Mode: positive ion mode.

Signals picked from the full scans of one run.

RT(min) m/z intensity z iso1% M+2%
6.87 130.011 1.0e1 - - -
6.87 141.000 8.0e0 - - -
6.88 114.977 1.0e1 - - -
6.88 159.965 1.0e1 - - -
6.88 100.010 7.1e0 - - -
6.88 126.962 6.3e0 - - -
6.89 108.974 3.0e0 - - -
6.90 171.996 1.4e1 - - -
6.91 145.935 1.4e1 - - -
6.91 117.941 1.1e1 - - -
6.91 111.520 1.0e1 - - -
6.92 112.018 3.3e1 - - -
6.92 143.957 9.1e0 - - -
6.92 117.965 4.1e0 - - -
6.92 102.129 3.0e0 - - -
6.93 139.991 1.1e1 - - -
6.93 137.987 9.8e0 - - -
6.94 169.983 1.8e1 - - -
6.94 102.507 2.0e0 - - -
6.95 111.986 2.3e1 - - -
6.95 115.966 1.4e1 - - -
6.96 110.020 2.6e1 - - -
6.96 110.527 4.1e0 - - -
6.97 599.317 2.8e1 - - -
6.97 557.180 1.9e1 - - -
6.97 117.952 9.1e0 - - -
6.97 130.013 6.1e0 - - -
6.97 540.106 2.0e0 - - -
6.98 154.993 1.8e1 - - -
6.99 491.148 4.1e0 - - -
7.01 117.935 1.0e1 - - -
7.02 199.989 1.1e1 - - -
7.02 143.043 6.1e0 - - -
7.02 117.962 6.1e0 - - -
7.03 130.007 1.0e1 - - -
7.03 140.997 5.1e0 - - -
7.03 208.941 4.1e0 - - -
7.04 182.989 9.1e0 - - -
7.04 258.888 9.1e0 - - -
7.05 156.977 1.1e1 - - -
7.05 147.973 5.1e0 - - -
7.05 101.513 4.1e0 - - -
7.07 100.510 1.6e1 - - -
7.07 100.008 4.1e0 - - -
7.08 129.954 5.1e0 - - -
7.09 143.962 1.0e1 - - -
7.09 117.933 7.1e0 - - -
7.09 102.096 6.1e0 - - -
7.09 125.990 5.1e0 - - -
7.09 127.974 4.1e0 - - -
7.11 145.937 1.3e1 - - -
7.11 268.075 6.1e0 - - -
7.13 385.160 3.6e1 - - -
7.13 213.151 1.4e1 - - -
7.13 424.160 7.1e0 - - -
7.14 294.225 3.7e1 - - -
7.14 365.136 3.0e1 - - -
7.14 360.290 2.9e1 - - -
7.14 112.020 2.6e1 - - -
7.14 149.132 2.6e1 - - -
7.14 133.110 1.0e1 - - -
7.14 594.288 7.1e0 - - -
7.14 482.083 5.1e0 - - -
7.15 177.126 1.4e1 - - -
7.15 365.148 2.7e1 - - -
7.16 117.954 1.4e1 - - -
7.16 159.117 1.3e1 - - -
7.17 708.403 4.1e0 - - -
7.18 135.126 6.1e0 - - -
7.20 142.959 4.1e0 - - -
7.21 303.886 8.1e0 - - -
7.22 111.987 2.4e1 - - -
7.24 102.015 7.5e0 - - -
7.24 110.518 5.0e0 - - -
7.24 102.089 3.0e0 - - -
7.25 241.884 1.3e1 - - -
7.25 126.959 9.1e0 - - -
7.26 141.965 3.8e1 - - -
7.26 130.013 6.1e0 - - -
7.26 113.016 4.1e0 - - -
7.26 112.519 8.1e0 - - -
7.26 160.966 6.1e0 - - -
7.27 115.965 1.6e1 - - -
7.27 111.523 9.3e0 - - -
7.27 140.963 6.1e0 - - -
7.28 143.961 1.4e1 - - -
7.29 124.955 4.1e0 - - -
7.30 156.973 1.5e1 - - -
7.30 131.973 6.1e0 - - -
7.30 138.986 3.0e0 - - -
7.31 660.144 5.1e0 - - -
7.31 137.990 5.1e0 - - -
7.31 108.025 2.0e0 - - -
7.32 102.134 4.1e0 - - -
7.34 147.968 8.1e0 - - -
7.35 258.889 9.1e0 - - -
7.36 100.510 1.7e1 - - -
7.36 169.983 1.7e1 - - -
7.36 226.180 7.1e0 - - -
7.37 159.973 1.4e1 - - -
7.37 112.523 5.1e0 - - -
7.37 187.951 4.1e0 - - -
7.37 101.510 4.1e0 - - -
7.39 301.971 4.1e0 - - -
7.42 331.094 7.1e0 - - -
7.42 101.048 5.1e0 - - -
7.43 111.982 1.6e1 - - -
7.44 112.962 1.4e1 - - -
7.44 102.127 4.7e0 - - -
7.44 143.044 4.5e0 - - -
7.44 185.111 2.0e0 - - -
7.45 139.992 1.3e1 - - -
7.45 201.005 5.1e0 - - -
7.46 112.019 3.8e1 - - -
7.46 154.996 1.9e1 - - -
7.46 285.058 7.1e0 - - -
7.47 113.016 8.0e0 - - -
7.47 149.959 5.1e0 - - -
7.48 111.987 2.2e1 - - -
7.48 171.999 1.5e1 - - -
7.48 158.008 1.7e1 - - -
7.48 143.964 1.3e1 - - -
7.48 112.519 7.1e0 - - -
7.48 196.003 4.1e0 - - -
7.49 165.134 2.5e1 - - -
7.49 145.938 1.5e1 - - -
7.49 102.006 2.0e0 - - -
7.50 115.965 1.7e1 - - -
7.50 139.994 1.3e1 - - -
7.50 123.118 4.1e0 - - -
7.50 109.024 3.0e0 - - -
7.51 147.118 2.4e1 - - -
7.51 111.521 1.3e1 - - -
7.51 114.975 1.2e1 - - -
7.52 147.121 2.2e1 - - -
7.53 110.018 1.9e1 - - -
7.55 213.155 2.2e1 - - -
7.55 151.115 1.2e1 - - -
7.55 720.404 6.1e0 - - -
7.55 117.082 4.1e0 - - -
7.55 155.983 3.5e0 - - -
7.55 521.305 3.0e0 - - -
7.56 362.297 2.6e1 - - -
7.56 354.250 2.3e1 - - -
7.56 279.109 5.7e0 - - -
7.57 140.961 8.1e0 - - -
7.57 195.601 6.1e0 - - -
7.58 386.182 1.2e1 - - -
7.59 427.177 8.1e0 - - -
7.60 111.990 2.4e1 - - -
7.61 717.412 1.1e1 - - -
7.62 130.013 7.3e0 - - -
7.62 147.131 5.1e0 - - -
7.64 126.961 7.1e0 - - -
7.64 167.150 1.0e1 - - -
7.64 105.071 9.4e0 - - -
7.64 165.992 5.1e0 - - -
7.65 281.059 4.1e0 - - -
7.66 135.119 2.7e1 - - -
7.66 273.080 1.5e1 - - -
7.66 137.097 3.4e0 - - -
7.67 266.068 2.0e1 - - -
7.67 119.086 1.7e1 - - -
7.67 481.315 5.1e0 - - -
7.68 180.152 3.7e1 - - -
7.68 749.263 7.1e0 - - -
7.68 790.090 5.1e0 - - -
7.68 243.892 4.1e0 - - -
7.69 156.967 6.1e0 - - -
7.70 133.108 1.2e1 - - -
7.71 139.983 1.8e1 - - -
7.73 186.963 3.5e1 - - -
7.73 280.104 8.1e0 - - -
7.74 162.142 1.7e1 - - -
7.74 171.999 1.4e1 - - -
7.74 208.946 4.1e0 - - -
7.75 111.519 8.1e0 - - -
7.75 165.987 6.1e0 - - -
7.75 366.990 2.0e0 - - -
7.75 158.010 1.4e1 - - -
7.75 236.937 6.1e0 - - -
7.77 111.988 2.2e1 - - -
7.79 110.520 5.1e0 - - -
7.80 179.994 4.1e0 - - -
7.81 159.962 8.1e0 - - -
7.81 112.519 8.1e0 - - -
7.81 127.971 6.1e0 - - -
7.82 126.968 8.1e0 - - -
7.83 102.127 3.0e0 - - -
7.84 156.971 1.5e1 - - -
7.84 185.991 3.4e0 - - -
7.85 145.934 1.1e1 - - -
7.85 101.069 6.1e0 - - -
7.85 125.985 3.0e0 - - -
7.85 370.834 3.0e0 - - -
7.86 159.968 1.4e1 - - -
7.86 182.985 1.7e1 - - -
7.86 169.982 1.5e1 - - -
7.87 505.292 1.1e1 - - -
7.87 268.083 3.0e0 - - -
